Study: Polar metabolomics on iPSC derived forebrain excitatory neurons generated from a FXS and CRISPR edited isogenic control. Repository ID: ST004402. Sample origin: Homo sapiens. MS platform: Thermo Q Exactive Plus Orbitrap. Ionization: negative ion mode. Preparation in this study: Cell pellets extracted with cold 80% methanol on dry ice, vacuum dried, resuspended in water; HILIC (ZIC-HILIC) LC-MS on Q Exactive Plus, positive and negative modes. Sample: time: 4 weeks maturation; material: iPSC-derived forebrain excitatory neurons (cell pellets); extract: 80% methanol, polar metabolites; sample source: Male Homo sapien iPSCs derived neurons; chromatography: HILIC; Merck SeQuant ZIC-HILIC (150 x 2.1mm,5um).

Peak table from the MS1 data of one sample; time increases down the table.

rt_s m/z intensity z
907 131.043 3.4e4 -
907 94.037 3.3e4 -
908 252.100 4.1e4 -
908 165.091 3.9e4 -
908 282.111 3.7e4 -
909 181.051 3.3e4 -
909 156.894 3.0e4 -
911 118.926 1.8e5 -
912 122.966 3.3e4 -
914 229.084 9.2e4 -
914 230.104 7.8e4 -
914 94.040 6.9e4 -
914 220.084 6.9e4 -
914 230.068 6.9e4 -
914 218.068 6.4e4 -
914 188.093 5.9e4 -
914 194.056 5.2e4 -
914 227.104 4.9e4 -
914 217.084 4.9e4 -
914 204.052 4.7e4 -
914 229.073 4.7e4 -
914 141.066 4.4e4 -
914 139.014 4.4e4 -
914 180.041 4.2e4 -
914 186.067 4.2e4 -
914 234.099 4.2e4 -
914 268.095 4.0e4 -
914 285.111 3.8e4 -
914 107.060 3.6e4 -
914 294.111 3.5e4 -
914 211.062 3.4e4 -
914 159.893 3.3e4 -
914 254.080 3.2e4 -
914 161.035 3.2e4 -
914 190.081 3.1e4 -
914 265.084 3.1e4 -
914 245.079 3.1e4 -
914 296.127 3.0e4 -
914 278.116 3.0e4 -
915 94.003 2.0e5 -
